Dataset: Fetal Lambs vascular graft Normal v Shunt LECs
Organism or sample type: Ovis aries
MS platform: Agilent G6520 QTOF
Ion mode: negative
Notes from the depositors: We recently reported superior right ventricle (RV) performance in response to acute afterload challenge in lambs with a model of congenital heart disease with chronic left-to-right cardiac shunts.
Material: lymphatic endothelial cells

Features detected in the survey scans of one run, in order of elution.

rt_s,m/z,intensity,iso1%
818,249.013,2.6e3,-
818,322.888,1.8e3,-
819,453.849,2.1e3,-
819,613.297,1.9e3,-
820,333.879,3.7e3,-
821,198.966,2.6e3,-
821,454.875,2.6e3,-
821,767.411,1.7e3,-
822,802.773,1.9e3,-
823,526.831,2.0e3,-
825,171.138,1.6e3,-
829,295.907,2.7e3,-
832,348.386,1.6e3,-
833,352.863,1.4e3,-
836,412.821,1.6e3,-
836,335.898,1.6e3,-
837,162.961,3.9e3,-
837,156.955,1.7e3,-
838,116.962,3.4e3,-
838,192.994,2.3e3,-
838,246.899,1.4e3,-
839,348.906,1.9e3,-
840,168.836,2.1e3,-
841,242.957,4.0e3,-
842,212.937,1.5e3,-
846,268.924,1.8e3,-
846,256.910,1.6e3,-
847,189.943,2.6e3,-
848,254.900,2.3e3,-
848,263.032,1.8e3,-
849,412.816,1.4e3,-
852,348.910,1.7e3,-
856,348.905,1.4e3,-
857,157.123,2.4e3,-
857,256.905,1.8e3,-
859,522.816,1.6e3,-
861,252.903,2.2e3,-
861,164.980,2.1e3,-
866,242.961,3.3e3,-
866,134.875,1.9e3,-
867,628.769,2.5e3,-
867,352.864,1.7e3,-
867,881.030,1.5e3,-
869,946.662,1.8e3,-
872,840.701,2.1e3,-
873,456.833,3.9e3,-
873,408.849,1.5e3,-
875,412.817,1.6e3,-
876,246.979,1.7e3,-
877,479.885,3.8e3,-
878,373.922,4.1e3,-
878,413.912,3.3e3,-
878,192.996,2.1e3,-
879,161.993,5.6e3,-
879,267.957,4.5e3,-
879,307.950,3.5e3,-
879,78.960,3.4e3,-
879,442.111,2.9e3,-
879,244.962,2.3e3,-
880,201.987,2.4e3,-
880,243.994,2.1e3,-
880,519.878,2.0e3,-
880,585.847,1.5e3,-
881,222.016,2.1e3,-
881,495.861,2.0e3,-
881,429.886,1.9e3,-
881,389.898,1.8e3,-
881,535.846,1.6e3,-
882,189.936,2.5e3,-
883,239.015,1.9e3,-
884,260.998,4.3e3,12
886,120.038,1.8e3,-
891,82.975,1.8e3,-
892,328.057,4.6e3,-
892,522.805,3.1e3,-
893,350.039,2.3e3,23
893,414.809,1.6e3,-
894,372.022,1.8e3,-
894,189.943,1.5e3,-
895,171.138,1.4e3,-
896,289.030,2.3e3,-
896,307.079,1.8e3,-
897,267.046,2.0e3,-
897,562.798,1.7e3,-
897,414.813,1.4e3,-
900,260.883,2.1e3,-
900,295.044,2.0e3,-
901,472.814,3.2e3,-
901,418.838,1.5e3,-
902,312.877,1.5e3,-
903,244.957,2.3e3,-
903,408.850,1.7e3,-
903,179.012,1.6e3,-
906,548.145,2.7e3,31
906,154.943,2.5e3,-
907,644.743,1.7e3,-
907,138.869,1.5e3,-
908,286.915,1.5e3,-
909,295.041,4.1e3,21
909,538.779,2.7e3,-
909,192.995,2.5e3,-
909,317.024,2.0e3,-
910,480.992,2.8e3,24
910,586.957,1.4e3,-
911,472.811,3.6e3,-
911,267.091,2.2e3,-
911,256.899,1.9e3,-
911,578.771,1.8e3,-
911,536.958,1.7e3,-
911,430.996,1.4e3,32
912,415.021,3.1e3,27
912,457.030,2.1e3,24
912,602.930,1.7e3,-
912,520.986,1.6e3,-
913,342.824,1.9e3,-
913,594.747,1.4e3,-
914,496.968,2.6e3,-
914,154.945,2.5e3,18
914,408.852,1.7e3,-
918,279.234,2.6e3,-
919,162.962,1.7e3,-
919,256.896,1.6e3,-
921,329.091,5.3e3,24
921,273.123,2.7e3,-
921,395.066,1.6e3,-
921,222.885,1.4e3,-
921,433.015,1.4e3,-
922,389.057,4.2e3,28
922,374.082,2.1e3,-
922,345.066,1.9e3,-
922,239.059,1.6e3,-
923,367.046,2.1e3,38
923,517.001,1.6e3,33
924,351.010,5.1e3,-
924,207.067,2.6e3,-
924,252.900,1.6e3,-
925,235.008,3.3e3,-
925,488.784,2.1e3,-
926,218.068,3.2e3,25
926,98.952,1.5e3,-
927,174.042,1.8e3,-
927,504.757,1.4e3,-
928,366.843,5.3e3,-
928,206.913,2.6e3,-
928,159.066,2.2e3,-
928,256.899,1.6e3,-
929,192.997,2.6e3,-
929,594.743,1.4e3,-
930,398.800,1.8e3,-
931,187.097,2.7e3,-
931,328.850,1.7e3,-
931,424.833,1.6e3,-
931,145.051,1.5e3,-
932,147.029,4.8e3,-
932,192.995,2.5e3,-
932,173.083,1.4e3,-
933,131.035,3.3e3,-
933,180.952,1.4e3,-
934,554.754,2.1e3,-
934,129.019,1.7e3,-
935,412.815,1.6e3,-
936,254.899,2.5e3,-
936,194.968,1.7e3,-
937,244.961,4.7e3,-
937,73.030,3.0e3,-
937,366.894,2.8e3,-
937,382.869,2.2e3,-
937,252.905,2.0e3,-
937,258.915,1.4e3,-
938,448.791,3.8e3,-
938,300.931,1.8e3,-
938,414.810,1.8e3,-
938,408.858,1.4e3,-
939,472.828,2.3e3,-
939,179.004,2.1e3,-
939,398.792,1.8e3,-
939,171.138,1.5e3,-
939,71.014,1.4e3,-
940,300.049,2.5e3,-
941,504.759,1.8e3,-
941,570.729,1.6e3,-
942,222.888,2.2e3,-
942,154.916,2.2e3,-
944,342.825,4.0e3,-
944,703.971,1.7e3,-
944,709.974,1.5e3,-
945,650.038,5.0e3,24
945,666.010,4.6e3,22
945,687.992,4.1e3,-
945,563.068,2.6e3,-
945,236.861,2.5e3,-
945,672.020,2.3e3,-
945,202.073,1.8e3,-
945,166.996,1.5e3,-
945,201.026,1.4e3,-
945,412.817,1.4e3,-
946,282.038,4.3e3,-
946,156.979,2.2e3,-
946,302.533,2.1e3,29
948,192.998,2.3e3,-
948,587.029,1.9e3,-
948,748.001,1.5e3,-
949,565.047,4.3e3,28
949,171.067,2.4e3,-
949,214.936,1.4e3,-
950,386.834,2.4e3,-
950,484.756,2.0e3,-
950,452.805,1.9e3,-
950,763.978,1.5e3,-
951,252.896,2.9e3,-
951,242.879,1.5e3,-
952,346.841,3.7e3,-
952,556.706,1.6e3,-
953,402.805,3.9e3,-
953,362.819,3.4e3,-
953,330.862,2.5e3,-
953,438.778,2.5e3,-
953,296.846,2.4e3,-
953,468.780,2.4e3,-
953,378.800,1.7e3,-
954,504.746,2.5e3,-
954,154.945,2.5e3,-
954,454.753,1.7e3,-
954,520.726,1.7e3,-
954,300.866,1.6e3,-
954,290.845,1.6e3,-
955,398.790,4.8e3,-
955,172.956,3.6e3,-
955,280.872,2.9e3,-
955,332.825,1.7e3,-
955,706.992,1.7e3,-
955,524.743,1.6e3,-
955,538.733,1.5e3,-
956,400.796,2.0e3,-
956,168.835,1.6e3,-
957,382.815,4.1e3,-
957,576.689,3.2e3,-
957,380.823,3.1e3,-
957,560.710,2.5e3,-
957,348.817,1.4e3,-
957,458.782,1.4e3,-
958,200.945,5.2e3,-
958,240.969,4.6e3,-
958,436.752,2.4e3,-
958,316.843,2.3e3,-
958,420.795,1.5e3,-
959,274.872,2.3e3,-
959,540.719,2.0e3,-
959,410.809,1.8e3,-
959,422.818,1.7e3,-
959,262.872,1.6e3,-
960,556.696,2.2e3,-
960,166.022,1.4e3,-
961,554.709,2.2e3,-
961,538.726,2.1e3,-
961,428.754,1.8e3,-
961,77.040,1.6e3,-
962,358.840,4.6e3,-
962,414.783,2.7e3,-
962,332.823,2.5e3,-
962,426.767,1.4e3,-
963,137.024,3.4e3,-
963,236.910,2.3e3,-
963,242.880,1.5e3,-
964,220.889,3.6e3,-
964,438.773,1.7e3,-
965,278.845,3.5e3,-
965,516.744,2.6e3,-
965,392.794,1.6e3,-
966,235.006,4.3e3,-
966,592.688,3.3e3,-
966,532.718,3.3e3,-
966,554.704,2.7e3,-
966,534.717,1.5e3,-
966,728.633,1.4e3,-
967,376.811,2.2e3,-
967,236.907,2.1e3,-
967,394.816,1.7e3,-
968,506.717,1.8e3,-
968,274.876,1.7e3,-
968,178.966,1.7e3,-
968,766.585,1.5e3,-
969,414.777,3.5e3,-
969,368.811,1.9e3,-
969,290.846,1.9e3,-
969,478.791,1.9e3,-
969,338.855,1.6e3,-
969,690.625,1.5e3,-
970,456.806,3.7e3,-
970,179.013,2.1e3,-
970,652.666,2.0e3,-
970,154.947,1.9e3,-
970,410.805,1.9e3,-
971,450.727,4.8e3,-
971,504.736,2.1e3,-
971,496.758,1.5e3,-
972,594.655,1.6e3,-
973,238.891,4.9e3,-
973,259.021,2.4e3,-
973,452.727,2.0e3,-
973,750.607,1.5e3,-
974,494.762,4.4e3,-
974,171.006,3.3e3,-
974,570.678,2.3e3,-
974,176.920,1.5e3,-
975,192.994,2.8e3,-
975,630.686,2.8e3,-
976,474.777,3.0e3,-
977,412.779,5.5e3,-
977,572.672,1.6e3,-
978,194.878,1.4e3,-
980,668.641,2.3e3,-
980,750.621,1.4e3,-
980,632.680,1.4e3,-
981,728.645,2.2e3,-
981,614.708,1.6e3,-
984,154.939,1.7e3,-
984,520.913,1.6e3,-
985,400.963,2.7e3,-
985,498.926,1.4e3,-
986,384.990,2.8e3,-
986,176.924,1.9e3,-
987,272.829,2.5e3,-
987,430.740,2.5e3,-
987,610.689,2.5e3,-
987,192.882,1.9e3,-
987,586.651,1.8e3,-
988,510.736,5.3e3,-
988,354.831,2.9e3,-
988,864.567,1.7e3,-
988,408.765,1.4e3,-
989,512.733,2.1e3,-
989,425.078,2.0e3,-
989,258.853,1.5e3,-
990,294.819,3.4e3,-
990,744.623,3.0e3,-
990,330.873,1.4e3,-
991,684.619,1.8e3,-
991,542.686,1.7e3,-
991,588.647,1.4e3,-
992,880.546,1.8e3,-
992,196.922,1.6e3,-
993,490.747,4.4e3,-
993,746.618,1.7e3,-
994,136.914,5.5e3,-
994,526.710,4.8e3,-
994,190.883,3.5e3,-
994,270.841,3.1e3,-
994,626.669,2.9e3,-
994,760.597,2.4e3,-
994,370.802,2.1e3,-
994,528.708,2.1e3,-
994,684.613,2.1e3,-
994,290.850,1.8e3,-
994,648.655,1.6e3,-
994,706.601,1.4e3,-
994,156.928,1.4e3,-
994,664.631,1.4e3,-
995,504.728,5.5e3,-
995,308.795,5.1e3,-
995,406.763,3.5e3,-
995,610.696,2.9e3,-
995,640.648,2.8e3,-
995,762.592,1.7e3,-
995,468.701,1.6e3,-
995,642.644,1.6e3,-
995,348.795,1.5e3,-
995,268.859,1.5e3,-
995,154.945,1.5e3,-
996,506.721,2.9e3,-
996,466.701,2.7e3,-
996,392.787,2.7e3,-
996,662.634,2.2e3,-
996,310.793,2.0e3,-
996,564.668,2.0e3,-
996,782.574,1.7e3,-
996,444.719,1.6e3,-
996,864.565,1.5e3,-
997,272.835,2.7e3,-
997,156.990,1.6e3,-
998,252.897,2.9e3,-
998,158.934,2.1e3,-
999,444.024,4.8e3,17
999,466.010,1.8e3,-
1000,323.027,2.7e3,-
1000,202.979,1.9e3,-
1001,187.000,2.2e3,-
1003,235.007,3.7e3,-
1003,548.728,2.6e3,-
1003,272.855,1.5e3,-
1003,602.734,1.4e3,-
1004,414.802,2.1e3,-
1004,428.773,1.9e3,-
1004,154.938,1.6e3,-
1005,118.948,5.4e3,-
1005,298.855,2.2e3,-
1005,410.814,1.9e3,-
1006,260.889,2.1e3,-
1006,554.737,1.8e3,-
1006,207.063,1.5e3,-
